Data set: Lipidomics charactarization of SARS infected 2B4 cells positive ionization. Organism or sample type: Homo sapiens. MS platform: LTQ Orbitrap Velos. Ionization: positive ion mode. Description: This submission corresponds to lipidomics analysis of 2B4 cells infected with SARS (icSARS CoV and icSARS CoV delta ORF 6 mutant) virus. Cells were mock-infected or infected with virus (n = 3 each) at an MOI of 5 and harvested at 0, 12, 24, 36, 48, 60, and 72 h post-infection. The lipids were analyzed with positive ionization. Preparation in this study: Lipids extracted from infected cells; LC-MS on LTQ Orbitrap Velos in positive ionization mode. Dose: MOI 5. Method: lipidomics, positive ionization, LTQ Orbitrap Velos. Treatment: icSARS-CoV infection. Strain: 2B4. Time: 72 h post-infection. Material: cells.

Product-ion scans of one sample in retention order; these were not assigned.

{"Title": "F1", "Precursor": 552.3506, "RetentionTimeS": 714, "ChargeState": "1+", "Mz": [265.1745, 266.1435, 311.2113, 312.2346, 459.1364, 480.2694, 493.3189, 497.1070, 507.2726, 517.2897, 518.2407, 523.3705, 535.2797, 536.2842], "intensity": [56, 57, 8, 10, 8, 11, 8, 11, 11, 8, 10, 20, 62, 100]}

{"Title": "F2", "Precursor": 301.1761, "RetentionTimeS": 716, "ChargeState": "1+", "Mz": [173.0712, 203.0592, 240.2017, 241.2065, 243.1429, 245.1146, 255.1772, 259.1670, 265.1388, 269.0716, 273.1697, 282.2072, 283.1553, 284.1590], "intensity": [5, 5, 7, 7, 5, 17, 33, 8, 8, 9, 15, 9, 100, 6]}

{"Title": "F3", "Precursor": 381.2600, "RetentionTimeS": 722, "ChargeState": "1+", "Mz": [133.0640, 157.1008, 171.0618, 185.0952, 261.1460, 262.1474, 279.1552, 280.1584, 281.1605, 345.2400, 350.2359, 362.2361, 363.1972, 381.2594], "intensity": [2, 3, 12, 9, 2, 3, 20, 39, 8, 2, 2, 3, 2, 100]}

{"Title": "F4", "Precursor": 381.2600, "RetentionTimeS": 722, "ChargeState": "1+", "Mz": [185.0652, 279.1488, 280.1355, 281.1299, 307.1650, 321.2695, 325.1511, 335.2085, 345.2228, 349.1668, 353.1999, 362.2137, 363.2100, 364.2456], "intensity": [42, 31, 69, 17, 8, 13, 17, 22, 13, 11, 7, 18, 100, 18]}

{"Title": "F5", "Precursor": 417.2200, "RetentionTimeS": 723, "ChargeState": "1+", "Mz": [119.0630, 120.0596, 121.0428, 126.9962, 128.0144, 133.0256, 278.1092, 279.1177, 295.1041, 296.1130, 297.0986, 361.1671, 399.2344, 400.2059], "intensity": [100, 67, 17, 8, 4, 5, 5, 8, 6, 18, 23, 5, 17, 5]}

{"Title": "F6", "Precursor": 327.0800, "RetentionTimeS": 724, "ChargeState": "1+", "Mz": [221.0847, 223.0457, 250.9533, 253.1312, 257.0847, 270.1331, 271.0739, 281.1122, 283.1992, 291.1736, 299.2130, 308.1714, 309.1496, 310.2187], "intensity": [11, 6, 16, 40, 19, 8, 43, 72, 14, 43, 9, 18, 100, 9]}

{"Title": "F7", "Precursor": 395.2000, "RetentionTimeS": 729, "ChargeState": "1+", "Mz": [133.0051, 153.0301, 155.0516, 171.0474, 199.0874, 225.0988, 245.0802, 255.1095, 261.0712, 321.1738, 335.1857, 339.1358, 349.2265, 377.2169], "intensity": [4, 2, 19, 2, 3, 100, 5, 3, 4, 6, 3, 2, 3, 11]}

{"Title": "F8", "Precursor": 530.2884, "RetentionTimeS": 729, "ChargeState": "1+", "Mz": [134.9942, 277.0797, 363.2120, 389.2332, 419.1884, 419.8275, 457.2476, 499.2751, 508.8296, 511.3415, 512.3068, 513.2571], "intensity": [100, 4, 4, 1, 85, 3, 2, 1, 2, 1, 3, 10]}

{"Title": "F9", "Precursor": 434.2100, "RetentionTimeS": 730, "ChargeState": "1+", "Mz": [119.0850, 120.0883, 135.0548, 149.0708, 165.0652, 166.0684, 177.0895, 253.1325, 254.1357, 283.1427, 284.1456, 299.1364, 300.1405, 434.2145], "intensity": [100, 39, 4, 2, 8, 4, 3, 11, 8, 6, 4, 3, 5, 13]}

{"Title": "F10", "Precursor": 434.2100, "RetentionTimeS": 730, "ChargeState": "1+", "Mz": [119.0383, 120.0433, 253.0976, 254.1039, 283.1115, 284.1097, 300.1783, 323.1201, 378.1950, 388.3128, 399.1880, 415.3961, 416.2557, 417.2036], "intensity": [100, 44, 66, 47, 73, 50, 13, 16, 10, 8, 17, 9, 53, 73]}

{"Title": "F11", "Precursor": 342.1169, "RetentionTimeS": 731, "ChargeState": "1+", "Mz": [97.0234, 98.0380, 115.9901, 133.0080, 150.0203, 151.0349, 178.0168, 235.0840, 236.0391, 265.0925, 266.0788, 323.1838, 324.1392, 325.1582], "intensity": [43, 49, 49, 100, 24, 30, 12, 17, 17, 45, 22, 40, 54, 11]}

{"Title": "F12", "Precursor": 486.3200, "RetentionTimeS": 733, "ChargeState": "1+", "Mz": [227.0167, 329.1965, 339.1842, 395.2394, 396.2162, 397.1570, 412.1847, 430.2820, 440.2285, 450.2418, 451.2630, 467.3289, 468.2961, 469.2219], "intensity": [6, 6, 7, 7, 15, 51, 11, 7, 17, 7, 9, 7, 45, 100]}

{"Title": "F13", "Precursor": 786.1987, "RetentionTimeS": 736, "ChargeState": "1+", "Mz": [124.9989, 149.0227, 184.0725, 185.0762, 186.0769, 193.0487, 207.9978, 237.0741, 385.0903, 769.1717], "intensity": [1, 10, 79, 7, 2, 100, 3, 1, 4, 21]}

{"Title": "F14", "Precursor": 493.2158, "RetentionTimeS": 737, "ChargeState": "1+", "Mz": [107.0488, 133.0644, 135.0798, 147.0797, 161.0948, 173.0953, 184.0722, 191.1057, 209.1163, 247.1436, 267.1488, 295.1438, 325.1783, 493.2194], "intensity": [3, 1, 100, 2, 1, 12, 2, 3, 39, 2, 1, 1, 16, 2]}

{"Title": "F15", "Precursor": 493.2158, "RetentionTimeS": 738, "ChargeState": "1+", "Mz": [135.0261, 159.0295, 207.0724, 209.0465, 325.1605, 327.1770, 394.1940, 437.2673, 447.2664, 457.2627, 465.2646, 475.2932, 476.2325, 484.7181], "intensity": [68, 12, 13, 66, 100, 41, 9, 9, 9, 17, 32, 43, 47, 16]}

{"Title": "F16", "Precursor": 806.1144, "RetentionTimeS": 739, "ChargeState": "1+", "Mz": [184.0726, 185.0587, 197.0701, 233.0256, 244.0873, 260.0817, 336.1133, 504.1684, 568.1320, 632.0931, 681.0680, 708.1215, 725.1260, 789.0878], "intensity": [24, 16, 8, 40, 6, 5, 5, 5, 30, 49, 7, 7, 20, 100]}

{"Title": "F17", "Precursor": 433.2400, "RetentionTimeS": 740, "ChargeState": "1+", "Mz": [98.9838, 119.0850, 133.0644, 147.0550, 149.0706, 165.0651, 173.0800, 177.0902, 191.1061, 253.1329, 259.1684, 283.1423, 299.1379, 359.2170], "intensity": [16, 100, 2, 3, 2, 10, 3, 5, 3, 9, 6, 4, 7, 5]}

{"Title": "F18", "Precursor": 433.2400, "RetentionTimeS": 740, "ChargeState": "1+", "Mz": [119.0292, 253.0833, 283.0947, 299.1749, 320.8984, 322.9014, 359.1790, 363.1685, 377.1375, 387.1520, 397.2220, 398.2456, 415.2357, 416.1996], "intensity": [28, 15, 19, 8, 16, 15, 14, 9, 9, 8, 7, 9, 49, 100]}

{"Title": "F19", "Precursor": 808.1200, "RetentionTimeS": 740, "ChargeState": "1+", "Mz": [124.9983, 141.0696, 184.0726, 185.0585, 185.0757, 197.0695, 233.0275, 244.0884, 568.1348, 570.1353, 634.0933, 683.0787, 710.1287, 791.0891], "intensity": [4, 4, 100, 13, 6, 5, 4, 5, 5, 8, 19, 4, 11, 8]}

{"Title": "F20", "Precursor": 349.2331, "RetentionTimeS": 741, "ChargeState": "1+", "Mz": [179.0365, 221.1468, 249.1390, 261.1356, 279.1240, 279.7762, 297.1260, 303.2046, 319.2129, 321.2273, 331.2103], "intensity": [1, 2, 70, 4, 100, 5, 1, 1, 6, 7, 20]}

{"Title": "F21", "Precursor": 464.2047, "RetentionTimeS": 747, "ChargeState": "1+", "Mz": [102.0159, 119.0850, 120.0885, 133.0639, 134.0674, 146.0690, 206.1647, 226.8683, 329.2441, 345.2411], "intensity": [19, 100, 91, 22, 20, 21, 20, 21, 22, 47]}

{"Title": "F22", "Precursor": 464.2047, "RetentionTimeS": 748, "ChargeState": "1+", "Mz": [316.2356, 317.2002, 341.1669, 385.2793, 387.1779, 408.1665, 418.2054, 429.2540, 436.2842, 442.7705, 445.4159, 446.2635, 447.2075, 455.4337], "intensity": [3, 5, 3, 4, 9, 7, 4, 9, 3, 15, 3, 36, 100, 5]}

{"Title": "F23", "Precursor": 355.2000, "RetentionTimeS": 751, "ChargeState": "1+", "Mz": [167.0670, 179.0669, 215.0434, 221.1501, 249.1450, 267.1552, 285.0088, 285.1221, 291.2281, 319.2227, 355.1992], "intensity": [1, 4, 8, 44, 47, 3, 2, 7, 5, 100, 18]}

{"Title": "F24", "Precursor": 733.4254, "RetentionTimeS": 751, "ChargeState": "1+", "Mz": [104.1061, 124.9991, 184.0725, 185.0763, 221.1499, 249.1452], "intensity": [1, 3, 100, 12, 16, 6]}

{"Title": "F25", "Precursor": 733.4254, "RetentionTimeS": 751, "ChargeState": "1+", "Mz": [184.0143, 184.9953, 221.1007, 249.1008, 319.2058, 698.4412, 715.2640, 716.3347], "intensity": [56, 9, 19, 12, 100, 3, 5, 5]}

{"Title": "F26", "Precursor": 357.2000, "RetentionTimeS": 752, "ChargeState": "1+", "Mz": [167.0667, 179.0670, 217.0405, 221.1501, 222.1539, 249.1450, 250.1484, 267.1553, 287.1186, 291.2282, 319.2227, 320.2262, 321.2289, 357.1966], "intensity": [1, 4, 8, 44, 2, 48, 3, 3, 7, 4, 100, 7, 5, 18]}

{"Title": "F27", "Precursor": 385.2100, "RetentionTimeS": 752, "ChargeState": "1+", "Mz": [119.0851, 120.0883, 179.0667, 221.1495, 249.1449, 261.1452, 279.1555, 285.1214, 297.1660, 319.2228, 331.2231, 347.2179, 349.2329, 385.2101], "intensity": [3, 1, 1, 3, 23, 2, 12, 23, 2, 1, 5, 2, 100, 28]}

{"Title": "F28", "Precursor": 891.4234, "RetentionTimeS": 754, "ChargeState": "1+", "Mz": [631.5443, 706.6186, 755.6953, 789.5302, 806.6207, 831.5154, 835.4185, 845.3364, 847.3069, 855.5526, 856.5789, 864.1690, 873.4968, 874.4751], "intensity": [18, 53, 33, 13, 20, 21, 23, 18, 20, 24, 62, 15, 100, 68]}

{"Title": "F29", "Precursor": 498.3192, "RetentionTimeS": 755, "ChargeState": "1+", "Mz": [102.1170, 272.0795, 273.0663, 313.2475, 357.2182, 421.1453, 422.1431, 441.2450, 442.2523, 452.2467, 462.3487, 463.2420, 480.2802, 481.2704], "intensity": [18, 10, 8, 14, 19, 80, 54, 11, 15, 14, 17, 12, 100, 50]}

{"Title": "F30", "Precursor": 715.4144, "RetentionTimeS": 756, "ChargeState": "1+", "Mz": [132.9827, 150.8209, 169.9559, 221.1499, 249.1444, 257.8941, 311.2694, 319.2224, 375.3462, 431.3539, 677.1641, 711.2593], "intensity": [4, 4, 5, 100, 79, 5, 6, 39, 5, 5, 5, 4]}

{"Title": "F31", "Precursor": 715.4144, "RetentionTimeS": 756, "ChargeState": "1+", "Mz": [221.0771, 249.1111, 319.1830, 319.9525, 596.4941, 669.4141, 671.4321, 680.3823, 685.3554, 697.3032, 698.3528], "intensity": [16, 13, 100, 2, 1, 1, 1, 4, 1, 5, 16]}

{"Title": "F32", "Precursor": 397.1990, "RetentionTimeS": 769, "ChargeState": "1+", "Mz": [119.0551, 132.9969, 159.0458, 187.0528, 247.0800, 263.0797, 271.1355, 277.0473, 291.1330, 337.2007, 341.2025, 351.1976, 361.2476, 379.1730], "intensity": [100, 12, 5, 6, 23, 19, 4, 5, 5, 5, 6, 9, 4, 26]}

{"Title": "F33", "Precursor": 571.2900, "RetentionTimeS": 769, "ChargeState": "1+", "Mz": [135.0172, 136.0239, 265.0925, 266.0988, 267.1096, 285.1156, 286.1252, 287.1324, 325.1558, 326.1625, 327.1695, 328.1683, 329.1630, 459.2497], "intensity": [54, 31, 18, 27, 12, 66, 96, 58, 47, 99, 100, 47, 33, 15]}

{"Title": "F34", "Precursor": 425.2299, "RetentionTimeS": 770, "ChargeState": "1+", "Mz": [119.0541, 133.0283, 141.0367, 151.0649, 161.1096, 187.0945, 215.0859, 233.0896, 275.1594, 291.1553, 365.1945, 390.3424, 407.2893, 408.3618], "intensity": [100, 12, 6, 5, 10, 7, 20, 6, 19, 20, 4, 4, 5, 11]}

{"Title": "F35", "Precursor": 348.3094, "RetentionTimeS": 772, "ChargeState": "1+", "Mz": [87.1172, 122.0834, 166.0833, 224.2166, 256.2229, 260.2138, 274.1468, 292.1471, 300.2348, 304.1057, 306.1650, 330.2113, 331.2574, 348.3057], "intensity": [2, 3, 9, 2, 29, 2, 2, 9, 18, 2, 4, 20, 6, 100]}

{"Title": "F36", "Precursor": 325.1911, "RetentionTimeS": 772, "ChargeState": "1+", "Mz": [135.0117, 173.0325, 269.0746, 281.1987, 283.2663, 289.1375, 293.1062, 297.1245, 306.2990, 307.1590], "intensity": [31, 5, 100, 1, 1, 1, 1, 1, 1, 12]}

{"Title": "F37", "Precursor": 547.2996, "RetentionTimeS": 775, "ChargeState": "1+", "Mz": [233.0894, 273.1121, 393.2182, 427.1694, 460.2295, 491.2923, 501.3216, 511.3443, 512.3106, 517.2271, 519.3755, 529.2456, 530.2644, 538.4601], "intensity": [88, 60, 29, 17, 19, 15, 16, 18, 22, 56, 17, 100, 82, 25]}

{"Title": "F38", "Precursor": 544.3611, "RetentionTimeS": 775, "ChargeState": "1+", "Mz": [184.0586, 285.1209, 403.2672, 471.2765, 496.3308, 501.3073, 508.4359, 509.3308, 513.5062, 514.3372, 526.3102, 527.3397, 535.5753, 544.3689], "intensity": [6, 7, 12, 12, 39, 6, 5, 10, 5, 74, 100, 75, 11, 8]}

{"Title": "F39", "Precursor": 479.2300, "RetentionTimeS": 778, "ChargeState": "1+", "Mz": [227.1551, 228.0805, 361.2002, 405.1779, 409.2599, 419.1976, 423.2200, 433.3199, 443.2706, 447.2725, 451.1768, 461.2174, 462.1962, 463.0884], "intensity": [19, 23, 4, 14, 7, 6, 19, 8, 9, 6, 5, 100, 72, 6]}

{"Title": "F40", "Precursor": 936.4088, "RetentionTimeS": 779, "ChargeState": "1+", "Mz": [675.7953, 676.6034, 789.2366, 815.9186, 850.5568, 874.5711, 880.2997, 883.4781, 890.4800, 892.5452, 901.5356, 906.5999, 918.6686, 919.5549], "intensity": [11, 66, 17, 13, 10, 16, 19, 12, 12, 13, 62, 17, 52, 100]}

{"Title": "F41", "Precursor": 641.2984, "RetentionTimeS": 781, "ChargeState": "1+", "Mz": [249.2236, 267.2235, 339.9742, 355.3046, 550.2930, 568.2187, 581.3088, 585.3206, 595.3095, 606.3320, 611.2762, 622.3616, 623.4526, 624.3071], "intensity": [4, 58, 20, 5, 8, 5, 5, 12, 9, 5, 17, 7, 55, 100]}

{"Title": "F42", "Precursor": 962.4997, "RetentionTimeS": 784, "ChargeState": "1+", "Mz": [209.1249, 325.1694, 493.2687, 511.3113, 609.6225, 737.3958, 777.4274, 778.1805, 927.5562, 943.5742, 944.6648, 945.5551], "intensity": [3, 1, 97, 1, 1, 3, 100, 1, 2, 1, 4, 35]}

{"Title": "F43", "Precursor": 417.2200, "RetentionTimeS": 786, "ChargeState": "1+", "Mz": [119.0498, 120.0285, 121.0319, 126.9742, 278.1268, 279.0513, 295.0578, 296.0801, 297.0759, 342.1720, 361.1151, 371.2025, 398.2683, 399.2330], "intensity": [100, 68, 20, 7, 6, 8, 6, 18, 25, 7, 10, 22, 46, 37]}

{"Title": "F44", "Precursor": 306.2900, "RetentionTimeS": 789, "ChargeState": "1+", "Mz": [118.0565, 122.0230, 123.0447, 256.2625, 257.2560, 258.2437, 261.2468, 269.2469, 287.2643, 288.2925], "intensity": [2, 15, 6, 9, 100, 6, 2, 2, 41, 3]}

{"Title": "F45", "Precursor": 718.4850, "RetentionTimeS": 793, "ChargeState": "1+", "Mz": [183.9978, 184.9640, 478.4093, 561.3994, 577.5397, 609.6448, 655.3706, 658.3431, 673.9190, 683.2657, 700.4044, 701.4266, 702.1011, 709.9195], "intensity": [100, 3, 3, 2, 69, 4, 2, 7, 6, 6, 18, 53, 2, 3]}

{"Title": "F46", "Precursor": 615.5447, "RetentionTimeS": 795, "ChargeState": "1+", "Mz": [158.9631, 256.2623, 286.2727, 296.2738, 304.2840, 312.2693, 329.2833, 330.2798, 356.2956, 433.3429, 479.2373, 567.5242, 615.5460], "intensity": [1, 3, 4, 1, 2, 1, 3, 12, 1, 1, 2, 1, 100]}

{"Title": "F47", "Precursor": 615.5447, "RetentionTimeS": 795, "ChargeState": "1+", "Mz": [256.2373, 286.2326, 304.2495, 311.2390, 312.2508, 330.2401, 356.2917, 433.3507, 479.2522, 480.2523, 555.4053, 585.1304, 597.2719, 598.3112], "intensity": [11, 19, 18, 10, 57, 17, 13, 30, 100, 9, 13, 13, 19, 63]}

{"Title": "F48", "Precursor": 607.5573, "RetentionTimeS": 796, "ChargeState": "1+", "Mz": [265.2229, 266.2319, 267.3042, 353.2270, 365.3533, 499.1579, 547.3578, 551.3559, 561.3209, 571.3829, 572.3760, 577.4045, 589.3588, 590.3824], "intensity": [6, 6, 5, 5, 5, 8, 6, 29, 11, 5, 22, 16, 35, 100]}

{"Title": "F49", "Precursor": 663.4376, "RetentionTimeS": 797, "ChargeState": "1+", "Mz": [551.4114, 591.7693, 603.4431, 604.5123, 607.4287, 617.3928, 628.4970, 633.4315, 645.4111, 646.4421, 647.2115], "intensity": [2, 1, 81, 1, 15, 1, 2, 3, 7, 100, 2]}

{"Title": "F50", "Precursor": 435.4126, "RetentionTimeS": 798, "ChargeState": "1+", "Mz": [132.0662, 158.9085, 270.2356, 304.2539, 317.1273, 323.0480, 361.0389, 365.3315, 379.1540, 389.2327, 399.3390, 403.1408, 417.2358, 418.2415], "intensity": [18, 12, 4, 10, 6, 7, 3, 3, 100, 4, 5, 14, 28, 11]}

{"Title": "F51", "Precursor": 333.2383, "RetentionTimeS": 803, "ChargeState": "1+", "Mz": [127.0255, 233.1035, 251.1683, 263.1351, 273.2284, 277.0993, 287.1674, 291.1624, 297.2380, 303.1790, 305.1450, 314.2545, 315.1695, 316.1496], "intensity": [11, 62, 6, 54, 8, 14, 16, 11, 9, 20, 11, 17, 100, 8]}

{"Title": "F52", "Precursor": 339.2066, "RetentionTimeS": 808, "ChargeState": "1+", "Mz": [239.0719, 253.0826, 265.2331, 269.1001, 277.1534, 279.1333, 283.1122, 295.1475, 303.1863, 321.1804], "intensity": [14, 3, 1, 2, 8, 5, 100, 20, 3, 11]}

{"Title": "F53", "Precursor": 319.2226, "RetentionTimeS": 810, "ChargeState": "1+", "Mz": [151.0451, 221.1184, 237.1055, 249.1019, 249.9505, 261.1098, 262.1446, 263.0922, 273.1823, 277.1135, 283.1809, 291.1840, 300.2000, 301.1595], "intensity": [1, 18, 2, 100, 2, 1, 1, 5, 4, 1, 1, 11, 1, 17]}

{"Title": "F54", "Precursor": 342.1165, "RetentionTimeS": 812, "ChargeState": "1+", "Mz": [98.0218, 133.0165, 151.0228, 178.0326, 235.0473, 248.0597, 266.0669, 281.1133, 284.1556, 285.1303, 286.1359, 323.1970, 324.1542, 325.1750], "intensity": [8, 100, 32, 16, 7, 10, 29, 17, 9, 29, 12, 29, 60, 9]}

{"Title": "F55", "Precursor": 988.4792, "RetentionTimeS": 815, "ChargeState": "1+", "Mz": [493.2472, 519.2345, 569.3891, 737.3474, 803.4166, 865.7896, 911.5966, 926.7001, 927.6668, 928.6453, 953.6932, 970.5168, 971.6206, 972.2988], "intensity": [36, 31, 2, 9, 38, 2, 2, 3, 8, 95, 3, 6, 100, 3]}

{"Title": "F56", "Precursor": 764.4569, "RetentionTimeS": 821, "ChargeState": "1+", "Mz": [156.9701, 184.0137, 229.0586, 271.0211, 385.0048, 403.2191, 499.1174, 579.5431, 623.5463, 687.4692, 704.4960, 729.3845, 730.0419, 747.5162], "intensity": [23, 2, 4, 50, 13, 3, 6, 3, 10, 5, 14, 100, 3, 33]}

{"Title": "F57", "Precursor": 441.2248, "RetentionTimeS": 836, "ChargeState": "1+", "Mz": [119.0404, 133.0163, 145.0541, 171.0222, 243.0721, 315.1518, 321.1098, 367.1751, 381.2331, 385.2369, 397.1936, 422.3471, 423.2866, 424.3112], "intensity": [100, 7, 10, 4, 19, 5, 52, 10, 8, 5, 10, 4, 33, 17]}

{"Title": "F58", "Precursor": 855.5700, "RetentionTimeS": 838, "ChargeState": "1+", "Mz": [291.1941, 335.2257, 353.1976, 397.2040, 441.3614, 711.4770, 749.5535, 750.5618, 793.6161, 794.6350, 795.5737, 796.3216, 837.6060, 838.5838], "intensity": [3, 2, 1, 1, 1, 1, 1, 1, 5, 38, 100, 4, 87, 89]}

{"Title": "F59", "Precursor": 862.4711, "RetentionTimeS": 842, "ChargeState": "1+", "Mz": [651.6288, 677.6619, 726.5285, 775.5825, 800.4093, 827.4338, 844.4421, 845.4578], "intensity": [2, 10, 15, 7, 2, 100, 14, 19]}

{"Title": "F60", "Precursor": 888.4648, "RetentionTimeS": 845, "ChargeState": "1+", "Mz": [209.0500, 283.0496, 285.1783, 419.2484, 493.2638, 494.0189, 569.2849, 703.4062, 736.1738, 737.3695, 777.4343, 778.4911, 870.5587, 871.4844], "intensity": [2, 1, 1, 10, 100, 2, 8, 49, 2, 29, 78, 1, 3, 12]}
